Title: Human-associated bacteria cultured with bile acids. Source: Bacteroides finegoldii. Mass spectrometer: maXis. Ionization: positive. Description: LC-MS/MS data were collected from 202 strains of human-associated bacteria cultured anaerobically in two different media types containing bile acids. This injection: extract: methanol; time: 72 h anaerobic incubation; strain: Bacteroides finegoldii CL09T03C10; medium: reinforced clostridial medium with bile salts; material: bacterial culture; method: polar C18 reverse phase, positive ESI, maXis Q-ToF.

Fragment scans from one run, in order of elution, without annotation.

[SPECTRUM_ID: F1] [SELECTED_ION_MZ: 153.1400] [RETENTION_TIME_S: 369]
85.0368[166]
96.0854[196]
107.0823[53]
126.1101[148]
153.1392[999]

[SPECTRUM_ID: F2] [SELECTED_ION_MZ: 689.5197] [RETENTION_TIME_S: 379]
128.9544[27]
158.9636[63]
203.0520[36]
216.9214[28]
226.9488[81]
237.1082[38]
255.9834[27]
264.8974[27]
367.1544[34]
396.8793[50]
408.1853[35]
420.8099[35]
430.9481[46]
478.1060[27]
588.1540[37]
632.1855[27]
663.0013[31]
689.5198[999]

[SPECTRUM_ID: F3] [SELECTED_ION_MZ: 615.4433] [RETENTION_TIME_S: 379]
190.9257[43]
210.9148[47]
216.9330[55]
277.8945[45]
286.9015[41]
298.9091[46]
482.2537[41]
498.1515[77]
543.1546[60]
554.1432[71]
555.1716[172]
555.2515[45]
556.1591[86]
557.1630[999]
558.1117[48]
558.1625[477]
560.1789[59]
615.4448[370]

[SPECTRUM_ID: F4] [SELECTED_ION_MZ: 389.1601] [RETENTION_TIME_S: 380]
91.0548[394]
97.0455[112]
167.0722[92]
171.0282[112]
186.8818[95]
210.9588[88]
211.0244[940]
229.0361[488]
229.0780[175]
230.0369[92]
241.1268[90]
247.0447[999]
257.1879[112]
287.0555[441]
288.0636[209]
305.0614[160]
323.0775[684]
324.0735[225]

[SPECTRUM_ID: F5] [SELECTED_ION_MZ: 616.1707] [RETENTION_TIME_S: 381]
80.9485[34]
90.9768[29]
158.9649[39]
186.9616[22]
269.9364[45]
281.2019[23]
333.9575[25]
354.0764[24]
477.9822[30]
498.1503[54]
540.0046[43]
555.1733[28]
557.1627[363]
558.1655[210]
559.1731[50]
613.2996[28]
614.1852[62]
616.1753[999]

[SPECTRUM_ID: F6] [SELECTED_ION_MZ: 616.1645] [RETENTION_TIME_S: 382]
182.8406[39]
184.8910[41]
186.9713[36]
413.9877[53]
476.0007[47]
495.1222[36]
540.0004[63]
543.1408[41]
555.1608[85]
556.1783[44]
557.1644[999]
558.0096[46]
558.1614[522]
559.1649[157]
560.1543[81]
572.1531[48]
593.8076[40]
614.1801[110]

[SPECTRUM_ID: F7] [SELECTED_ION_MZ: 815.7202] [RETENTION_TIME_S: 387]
81.0185[36]
86.0953[34]
90.9760[48]
140.0743[47]
158.9647[169]
166.0620[38]
184.0745[999]
198.9762[34]
200.9512[206]
226.9488[84]
240.9774[45]
404.9054[33]
409.7773[48]
421.2271[42]
542.9751[51]
588.1198[34]
608.7993[38]
637.2373[34]

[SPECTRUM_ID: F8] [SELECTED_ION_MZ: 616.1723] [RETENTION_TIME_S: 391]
200.2409[23]
238.9243[24]
273.9360[25]
290.9307[21]
417.2542[21]
455.9884[47]
477.9887[27]
498.1536[48]
540.0050[55]
543.1558[47]
555.1586[46]
556.1511[20]
556.1872[32]
557.1666[478]
558.1701[166]
559.1799[27]
614.1843[52]
616.1751[999]

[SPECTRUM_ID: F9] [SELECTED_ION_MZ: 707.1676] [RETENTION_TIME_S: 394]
184.0750[179]
200.9529[297]
226.9497[242]
227.9414[87]
228.8942[105]
301.2052[126]
303.1235[95]
313.2945[189]
368.8879[84]
436.2184[79]
437.3248[116]
528.4860[126]
529.1579[92]
601.1262[108]
616.1500[108]
680.9797[100]
704.9907[139]
707.1689[999]

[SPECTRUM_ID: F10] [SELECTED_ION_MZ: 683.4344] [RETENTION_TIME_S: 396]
140.9561[63]
184.8878[91]
226.9569[113]
237.1097[69]
238.9436[71]
268.2017[66]
285.0029[57]
300.8972[78]
311.8409[60]
343.2313[69]
377.3198[62]
466.8451[62]
494.2111[65]
540.1439[63]
581.1473[59]
617.1021[63]
638.1616[65]
683.4268[999]

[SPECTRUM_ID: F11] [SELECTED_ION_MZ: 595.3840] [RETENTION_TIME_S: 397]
90.9769[77]
128.9526[179]
158.9659[140]
184.8879[196]
197.0321[83]
199.1174[92]
226.9507[71]
252.8758[250]
310.1393[104]
311.2884[71]
317.1534[106]
346.7959[142]
355.1589[79]
460.8095[71]
509.2827[73]
561.4007[94]
591.1456[83]
595.3845[999]

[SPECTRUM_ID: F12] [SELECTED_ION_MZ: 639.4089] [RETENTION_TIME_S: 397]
162.9967[85]
177.0458[79]
226.9562[116]
244.8834[79]
252.8748[91]
281.0922[71]
303.8630[69]
309.9584[71]
321.8695[79]
326.8242[81]
330.1612[83]
333.0963[87]
368.9826[95]
377.2291[73]
378.9171[79]
409.2029[83]
501.2348[97]
639.4061[999]

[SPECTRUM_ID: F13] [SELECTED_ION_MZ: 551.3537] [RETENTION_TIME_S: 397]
80.9452[55]
90.9774[84]
140.0659[41]
184.8925[79]
192.0932[66]
244.8392[46]
261.1435[48]
271.1517[60]
311.2229[49]
345.2424[62]
365.1833[42]
370.3489[39]
433.2974[53]
439.1094[45]
467.2740[94]
509.4749[44]
519.3297[59]
551.3574[999]

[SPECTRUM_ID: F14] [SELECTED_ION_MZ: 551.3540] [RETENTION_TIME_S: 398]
202.9892[108]
216.1057[126]
243.1185[40]
299.8394[86]
346.7881[68]
346.8666[68]
398.2236[64]
407.2293[74]
415.2666[46]
481.2919[54]
535.1644[96]
547.9841[92]
549.2675[52]
549.3424[74]
551.3570[999]

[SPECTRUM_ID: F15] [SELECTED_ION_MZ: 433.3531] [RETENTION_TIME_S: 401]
80.9516[95]
81.0695[72]
90.9762[999]
140.9658[78]
158.9648[372]
164.9211[109]
184.8874[408]
199.1115[92]
202.9004[46]
226.9533[261]
229.0106[86]
247.0130[42]
252.8768[236]
430.3226[139]
431.2713[56]

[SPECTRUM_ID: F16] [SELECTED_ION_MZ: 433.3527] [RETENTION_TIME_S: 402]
90.9767[999]
156.9606[103]
158.9665[457]
161.0121[52]
182.8952[45]
184.8901[191]
202.9029[49]
214.9812[45]
226.9516[200]
250.9473[50]
339.2310[69]
395.1870[59]
430.2432[39]
430.2932[30]

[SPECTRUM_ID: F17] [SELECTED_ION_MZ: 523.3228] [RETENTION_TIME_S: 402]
104.9931[53]
128.9503[35]
151.0368[44]
179.0891[35]
184.8898[214]
185.8901[84]
225.0412[67]
250.8927[42]
252.8743[55]
253.8734[37]
255.0630[44]
317.2015[41]
334.0757[71]
386.7742[42]
411.1988[54]
455.3350[999]
456.2571[49]
456.3394[351]

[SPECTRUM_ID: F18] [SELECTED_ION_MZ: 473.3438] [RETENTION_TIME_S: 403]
80.9471[64]
136.0192[51]
149.0200[72]
158.9626[87]
169.0831[70]
191.0926[45]
200.9560[200]
202.8587[61]
208.9148[53]
224.8757[72]
247.0736[80]
247.2053[51]
261.1240[47]
289.0789[56]
336.9255[69]
415.3075[69]
471.2086[56]
473.3418[999]

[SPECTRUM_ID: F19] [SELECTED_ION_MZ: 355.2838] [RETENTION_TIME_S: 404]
78.9827[67]
79.0014[85]
80.9504[83]
81.9991[74]
82.9454[71]
93.0685[62]
99.0236[72]
119.0500[66]
131.0505[98]
133.0673[62]
133.0985[72]
162.1356[78]
170.1038[64]
178.8074[67]
211.1531[79]
245.1508[86]
293.1574[67]
355.2812[999]

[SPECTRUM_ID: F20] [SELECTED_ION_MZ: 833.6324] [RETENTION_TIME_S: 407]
147.9978[50]
184.0730[999]
185.0686[48]
200.9529[69]
216.9313[53]
226.9512[225]
264.2682[77]
362.9225[109]
415.7655[59]
424.8884[49]
430.8387[60]
430.9035[68]
463.2207[52]
517.1962[60]
552.9919[66]
766.5466[54]
778.6097[151]
833.6287[972]

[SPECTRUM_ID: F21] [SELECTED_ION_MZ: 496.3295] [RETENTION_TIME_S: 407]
80.9492[91]
83.0606[123]
90.9759[441]
158.9630[999]
180.9470[91]
226.8713[155]
226.9502[676]
242.2443[86]
248.1254[89]
291.8990[77]
345.0165[102]
356.9904[112]
357.1461[75]
384.7669[80]
478.4897[77]
494.2481[80]
494.2777[98]
496.3244[642]

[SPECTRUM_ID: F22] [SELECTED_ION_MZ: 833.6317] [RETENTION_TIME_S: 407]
86.0949[38]
158.9632[81]
184.0738[999]
200.9607[55]
226.9523[245]
287.9724[49]
294.9440[40]
353.9197[40]
388.8413[39]
415.1048[41]
448.2819[38]
476.2819[39]
654.6179[66]
681.9639[39]
745.9379[41]
778.6174[70]
779.6215[52]
833.6283[467]

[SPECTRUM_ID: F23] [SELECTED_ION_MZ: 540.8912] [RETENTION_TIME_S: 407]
128.9525[113]
158.9666[141]
199.9893[68]
200.9538[999]
216.9703[79]
257.2705[82]
262.8696[62]
264.2656[98]
284.2943[84]
296.1216[71]
301.0631[59]
336.9253[172]
397.2534[68]
438.9736[64]
455.3506[64]
479.3437[59]
485.2851[74]
538.5844[84]

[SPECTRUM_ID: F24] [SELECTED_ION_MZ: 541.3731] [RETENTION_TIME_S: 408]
97.1003[74]
158.9630[66]
161.0861[78]
163.0791[81]
169.0049[74]
174.9651[83]
184.8887[240]
185.8849[86]
200.9516[999]
201.9539[88]
252.8773[159]
264.2437[76]
264.2700[211]
265.2673[91]
300.0702[66]
336.9206[76]
407.2437[100]
541.3788[154]

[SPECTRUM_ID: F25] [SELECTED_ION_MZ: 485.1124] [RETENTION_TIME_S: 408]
101.0695[306]
135.0470[253]
137.1353[200]
144.0959[246]
184.8895[426]
235.1293[300]
262.9268[280]
284.8109[220]
344.2580[233]
346.2511[406]
382.2354[200]
415.2737[353]
437.2614[220]
457.8851[226]
470.3633[273]
482.4711[233]
483.3062[280]
485.1075[999]

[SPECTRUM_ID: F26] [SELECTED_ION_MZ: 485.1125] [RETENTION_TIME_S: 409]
118.9665[50]
128.9511[89]
148.9353[57]
158.9644[74]
184.8903[98]
216.9208[59]
244.0400[70]
250.1311[73]
281.0733[74]
284.8126[80]
305.0150[60]
315.1833[75]
339.1319[53]
389.2628[52]
392.1743[64]
437.2623[102]
438.2746[52]
485.1175[999]

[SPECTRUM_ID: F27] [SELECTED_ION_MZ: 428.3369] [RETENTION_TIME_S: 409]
90.9772[999]
98.0675[75]
135.1284[61]
158.9644[365]
162.1375[35]
177.1676[45]
226.8784[39]
226.9477[79]
240.1384[44]
261.0508[44]
312.2914[57]
319.2978[56]
320.3001[44]
355.2589[40]
387.2105[67]
411.2940[36]
426.2552[45]
426.2868[65]

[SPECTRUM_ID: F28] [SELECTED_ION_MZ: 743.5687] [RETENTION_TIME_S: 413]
90.9777[158]
117.0900[59]
140.0671[57]
174.9606[84]
188.0735[63]
200.9517[999]
226.9505[113]
246.8787[57]
264.9227[129]
268.9550[60]
270.9538[59]
336.9305[310]
378.9070[60]
404.9321[126]
613.1677[64]
700.2042[59]
740.5060[66]
743.5615[632]

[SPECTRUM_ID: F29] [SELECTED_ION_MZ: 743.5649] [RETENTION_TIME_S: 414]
99.9699[54]
148.0323[59]
164.0068[53]
192.9865[57]
200.9515[490]
226.9564[52]
281.9086[52]
336.9300[283]
358.8481[47]
384.7676[45]
406.2350[77]
472.8975[70]
474.9049[46]
514.7488[52]
514.8891[44]
537.4866[56]
586.7111[49]
743.5610[999]

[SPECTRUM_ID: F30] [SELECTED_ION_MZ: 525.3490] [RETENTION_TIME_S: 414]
132.9897[120]
184.8884[260]
247.0959[97]
252.8782[250]
252.9722[120]
256.2596[99]
264.9171[120]
270.8897[112]
310.2092[130]
315.1694[125]
353.1991[110]
421.2995[99]
492.7501[125]
508.3460[102]
522.2642[122]
522.6038[105]
523.3086[125]
525.3525[999]
